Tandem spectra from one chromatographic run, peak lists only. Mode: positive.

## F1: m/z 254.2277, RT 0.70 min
153.0679(3);154.0712(3);166.1337(4);167.1192(33);168.1208(3);177.1024(4);194.1292(38);195.1132(100);196.1157(14);212.1394(3);220.1064(7);221.1114(3);237.1345(5);238.1362(3)

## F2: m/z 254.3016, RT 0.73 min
166.1332(5);167.1177(25);168.1222(6);194.1294(31);195.1133(100);196.1156(17);220.1091(6);237.1367(4)

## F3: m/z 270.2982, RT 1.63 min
166.1237(11);183.1501(16);184.1530(6);211.1441(100);212.1473(14);253.1665(8)

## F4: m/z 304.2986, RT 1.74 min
172.1122(3);175.0860(2);200.1079(8);216.1512(3);217.1329(43);218.1375(9);244.1432(4);245.1286(100);246.1329(14);247.1335(4);287.1506(4)

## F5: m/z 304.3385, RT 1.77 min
175.0886(4);190.9592(3);200.1082(11);201.1141(2);203.0827(3);217.1332(44);218.1376(6);244.1447(3);245.1288(100);246.1322(19);287.1497(8)

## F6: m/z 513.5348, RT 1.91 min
175.1177(60);227.0873(45);248.1517(42);251.1107(45);311.1702(100);339.1632(38)

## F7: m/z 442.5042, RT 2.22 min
169.1337(23);170.1381(8);183.1486(13);197.1284(37);211.1453(19);232.1295(40);310.2123(5);311.1741(9);312.1544(10);329.1813(100);330.1847(19)

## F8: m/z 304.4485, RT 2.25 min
175.0884(8);200.1078(5);217.1336(54);218.1358(6);244.1429(7);245.1282(100);246.1319(25);287.1502(12)

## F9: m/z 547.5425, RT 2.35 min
209.0932(15);210.0968(4);223.1190(8);226.1185(10);240.1470(25);251.1145(34);259.1588(4);262.1212(5);263.1022(18);268.1412(57);269.1441(10);280.1292(23);286.1515(12);370.1851(13);373.1848(5);387.2124(15);398.1830(10);402.1783(5);415.2092(9);428.6863(5);432.2330(7);433.2199(37);434.2212(12);458.2491(28);459.2534(10);530.2341(100);531.2371(26);532.2401(4)

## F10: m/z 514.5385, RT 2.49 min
158.0894(2);167.0819(8);175.1207(6);212.1402(10);213.1230(5);215.0858(9);230.1505(8);237.1335(3);238.1161(3);243.0785(4);244.1281(3);246.1299(3);255.1452(100);256.1483(9);272.1694(17);455.2082(3);472.2136(3)

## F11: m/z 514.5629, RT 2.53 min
157.0770(7);158.0912(7);167.0829(8);175.1199(7);212.1407(10);230.1501(8);243.0807(6);255.1451(100);256.1482(10);272.1727(12)

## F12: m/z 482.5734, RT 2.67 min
173.0917(20);174.0940(3);185.1645(5);186.1692(3);187.1090(4);195.1129(3);213.1598(3);235.1460(3);270.1450(100);270.2222(2);271.1475(10);284.1589(5);285.1623(3)

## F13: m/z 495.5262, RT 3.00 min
175.1192(51);185.1659(21);197.1294(58);231.1148(22);255.1454(100);257.1609(84);272.1746(20);277.1183(34);456.2753(18)

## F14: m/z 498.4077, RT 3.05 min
175.1207(51);225.1236(65);255.1461(43);257.1606(100);272.1743(32);496.2837(61)

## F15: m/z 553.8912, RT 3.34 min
173.0924(5);183.1477(6);197.1281(15);211.1465(3);226.1165(4);227.1046(7);244.1296(100);245.1321(12);270.1436(15);308.1323(6);309.1358(3);310.2135(7);311.2147(4);340.1872(4);358.2167(5);407.2594(3);442.2407(7);537.3083(4)

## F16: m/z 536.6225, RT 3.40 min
147.0769(5);243.1344(9);249.1595(100);250.1622(16);251.1593(6);260.1612(71);261.1638(12);262.1670(5);270.1440(11);277.1546(70);278.1576(25)

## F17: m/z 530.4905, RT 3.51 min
175.1196(9);212.1385(6);230.1500(6);231.1136(23);255.1448(100);256.1479(11);260.9555(7);272.1718(20)

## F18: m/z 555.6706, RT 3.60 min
185.1647(7);213.1594(19);214.1642(2);227.1029(4);244.1293(100);245.1320(11);312.2286(4);343.1970(10)

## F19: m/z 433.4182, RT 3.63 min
173.0916(100);174.0945(7);211.1421(7);233.1653(53);234.1666(19);245.1306(5);261.1596(11);320.1595(23);321.1626(7)

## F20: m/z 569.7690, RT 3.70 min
175.1192(19);230.1470(11);252.1063(8);255.1447(100);256.1465(17);270.1219(19);271.1230(8);272.1713(23);282.1433(10);298.1166(10);327.1653(11);551.2688(7)

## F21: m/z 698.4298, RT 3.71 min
159.0910(10);212.1375(8);230.1492(14);250.9356(9);255.1449(100);256.1473(20);260.1954(9);272.1723(19);273.1725(7);397.2769(7);415.2920(9);441.2211(16);458.2493(25);463.2889(9);499.3136(14);679.3760(14);696.3709(12)

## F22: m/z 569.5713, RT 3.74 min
175.1210(16);211.1435(14);212.1377(15);230.1509(21);240.1351(12);251.1072(9);255.1459(100);256.1490(12);270.1233(22);270.1434(30);272.1702(10);298.1187(13);324.1698(10);327.1630(18);328.2206(13);337.1835(10);369.1888(10);567.3527(15)

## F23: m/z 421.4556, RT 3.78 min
171.1539(5);199.1445(8);211.1444(100);212.1485(18);213.1551(4);219.1487(16);220.1511(6);247.1438(6)

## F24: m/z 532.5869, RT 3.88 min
166.0881(8);206.0937(5);209.0921(9);219.1504(6);223.1178(13);226.1190(14);240.1458(40);241.1480(6);247.1457(6);251.1135(56);252.1165(8);256.1298(5);265.1547(25);268.1398(100);269.1430(15);280.1689(7);286.1509(26);287.1548(7);322.1864(30);339.2138(14);340.2135(5);350.1817(21);351.1826(6);367.2057(12);384.2346(7);385.2179(77);386.2201(11);530.2699(5)

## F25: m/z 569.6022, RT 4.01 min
169.1318(7);197.1284(15);199.1818(20);227.1029(8);227.1750(17);244.1289(100);245.1332(18);343.1973(27);466.2976(5)

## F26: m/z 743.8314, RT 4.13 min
237.1358(100);253.1126(41);308.2086(33);336.2041(30);354.2128(34);445.1826(31);462.2089(72);479.2309(97);501.2803(60);518.3099(55);550.3082(30);596.3129(52);597.3145(31)

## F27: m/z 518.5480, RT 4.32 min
147.1146(5);170.0989(4);231.1131(100);232.1170(14);233.1647(5);242.1865(9);243.1692(7);252.1721(3);259.1085(11);260.1972(83);261.1996(6);270.1841(10);344.1971(4);345.2024(6);372.1945(4);407.2613(6)

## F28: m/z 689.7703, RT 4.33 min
223.1069(16);261.1613(6);297.1554(24);298.1572(8);299.2040(6);318.1802(7);326.1795(10);336.1649(20);337.1470(6);354.1765(97);355.1801(32);416.2192(9);422.2383(10);439.2651(100);440.2656(16);441.2674(6);444.2208(6);467.2592(95);468.2635(28);501.2449(12);502.2507(5);586.3336(44);587.3367(14);614.3266(32);615.3297(10);620.3080(6);654.3013(6);671.3538(8)

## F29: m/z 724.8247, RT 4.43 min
215.8499(29);217.1346(19);245.1284(48);261.1619(25);263.1377(22);348.1648(63);349.1702(19);360.1913(19);365.1935(100);445.2167(27);516.2894(23);522.2636(16);564.2923(15);567.2903(19);610.3104(13);627.3210(37);628.3242(25)

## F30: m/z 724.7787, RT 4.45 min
217.1329(63);245.1291(37);262.1127(36);263.1387(27);270.1445(26);348.1660(81);360.1914(44);361.1909(39);365.1911(100);366.1951(34);417.2223(27);445.2161(62);564.2946(26);581.3178(45);627.3250(57);628.3269(28);722.3984(35)

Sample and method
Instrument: maXis 4G
Sample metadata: run type: blank
Dataset: Sorangium cellulosum So ce38 and So ceGT47, various media, auto-MS2 and SPL-MS2
